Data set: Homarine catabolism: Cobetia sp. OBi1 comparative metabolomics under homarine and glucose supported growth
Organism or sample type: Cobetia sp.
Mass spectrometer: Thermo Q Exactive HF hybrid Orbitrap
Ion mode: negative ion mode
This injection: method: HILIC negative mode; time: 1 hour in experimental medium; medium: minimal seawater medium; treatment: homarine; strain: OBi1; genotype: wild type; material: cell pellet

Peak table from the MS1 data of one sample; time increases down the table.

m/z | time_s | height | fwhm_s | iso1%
158.046 | 872 | 6.3e4 | 17 | -
61.027 | 872 | 5.9e4 | 19 | -
189.040 | 872 | 5.3e4 | 14 | -
68.024 | 872 | 5.1e4 | 27 | -
98.035 | 872 | 5.0e4 | 12 | -
188.057 | 872 | 4.9e4 | 41 | -
178.061 | 872 | 4.8e4 | 15 | -
160.062 | 872 | 4.7e4 | 18 | -
116.034 | 872 | 4.7e4 | 30 | -
200.094 | 872 | 4.6e4 | 13 | -
126.991 | 872 | 4.5e4 | 11 | -
126.019 | 872 | 4.2e4 | 12 | -
156.056 | 872 | 4.2e4 | 23 | -
205.073 | 872 | 4.1e4 | 7 | -
126.030 | 872 | 4.1e4 | 7 | -
191.057 | 872 | 4.0e4 | 56 | -
151.051 | 872 | 3.9e4 | 16 | -
196.062 | 872 | 3.6e4 | 33 | -
228.089 | 872 | 3.4e4 | 17 | -
174.078 | 872 | 3.4e4 | 15 | -
203.093 | 872 | 3.2e4 | 34 | -
96.976 | 873 | 2.9e5 | 9 | -
118.926 | 873 | 8.0e4 | 38 | -
212.017 | 873 | 6.3e4 | 29 | -
162.078 | 873 | 4.3e4 | 19 | -
290.968 | 873 | 3.7e4 | 10 | -
146.096 | 873 | 3.0e4 | 14 | -
195.905 | 874 | 2.0e5 | 32 | -
101.034 | 874 | 6.5e4 | 58 | -
151.062 | 874 | 4.2e4 | 13 | -
193.073 | 874 | 4.0e4 | 31 | -
290.894 | 874 | 3.8e4 | 21 | -
211.063 | 874 | 3.2e4 | 24 | -
96.044 | 874 | 2.9e4 | 17 | -
173.008 | 875 | 7.2e4 | 10 | -
274.897 | 875 | 3.7e4 | 24 | -
93.045 | 875 | 3.2e4 | 23 | -
236.912 | 875 | 3.0e4 | 24 | -
272.883 | 876 | 2.9e5 | 92 | -
137.035 | 876 | 9.8e4 | 30 | -
161.082 | 876 | 5.2e4 | 15 | -
167.057 | 876 | 4.6e4 | 13 | -
179.057 | 876 | 4.4e4 | 23 | -
158.072 | 876 | 3.7e4 | 17 | -
188.093 | 876 | 2.8e4 | 14 | -
122.035 | 877 | 2.2e5 | 7 | -
235.953 | 877 | 7.1e4 | 78 | -
212.018 | 877 | 7.0e4 | 49 | -
273.883 | 877 | 5.8e4 | 30 | -
93.020 | 877 | 5.2e4 | 12 | -
150.030 | 877 | 4.9e4 | 31 | -
174.946 | 877 | 4.2e4 | 80 | -
224.906 | 878 | 4.9e4 | 64 | -
210.078 | 878 | 4.4e4 | 17 | -
442.017 | 878 | 4.3e4 | 20 | -
128.009 | 878 | 3.3e4 | 35 | -
227.058 | 879 | 6.3e4 | 35 | -
155.946 | 879 | 4.2e4 | 14 | -
121.028 | 880 | 1.6e5 | 247 | -
114.933 | 880 | 1.3e5 | 122 | -
65.997 | 880 | 1.2e5 | 22 | -
123.008 | 880 | 3.2e4 | 87 | -
174.961 | 880 | 3.1e4 | 5 | -
101.023 | 882 | 1.6e5 | 58 | -
235.121 | 882 | 4.3e4 | 127 | -
61.027 | 883 | 5.4e4 | 18 | -
350.861 | 883 | 4.6e4 | 25 | -
152.035 | 883 | 3.2e4 | 20 | -
227.202 | 883 | 2.9e4 | 27 | -
175.024 | 884 | 9.3e4 | 12 | -
174.078 | 884 | 2.9e4 | 7 | -
156.894 | 885 | 7.2e4 | 32 | -
315.849 | 885 | 3.6e4 | 30 | -
128.034 | 886 | 2.6e5 | 18 | -
74.993 | 886 | 1.8e5 | 17 | -
169.097 | 886 | 3.5e4 | 19 | -
149.008 | 886 | 3.1e4 | 35 | -
236.870 | 887 | 8.4e4 | 31 | -
78.958 | 887 | 8.2e4 | 93 | -
192.911 | 887 | 6.4e4 | 101 | -
312.850 | 887 | 2.9e4 | 30 | -
238.870 | 888 | 1.7e5 | 30 | -
209.009 | 888 | 5.2e4 | 14 | -
196.903 | 888 | 4.9e4 | 34 | -
178.902 | 888 | 3.8e4 | 27 | -
497.090 | 888 | 3.1e4 | 7 | -
122.035 | 889 | 2.0e5 | 6 | -
237.871 | 889 | 1.4e5 | 29 | -
140.046 | 889 | 6.2e4 | 24 | -
161.893 | 889 | 5.1e4 | 19 | -
318.848 | 889 | 4.2e4 | 29 | -
61.004 | 889 | 3.9e4 | 22 | -
141.030 | 889 | 3.1e4 | 52 | -
143.035 | 889 | 3.0e4 | 30 | -
240.871 | 890 | 1.9e5 | 29 | -
162.893 | 890 | 1.2e5 | 34 | -
61.998 | 890 | 1.2e5 | 12 | -
159.893 | 890 | 1.0e5 | 27 | -
242.873 | 890 | 8.8e4 | 28 | -
160.892 | 890 | 8.5e4 | 32 | -
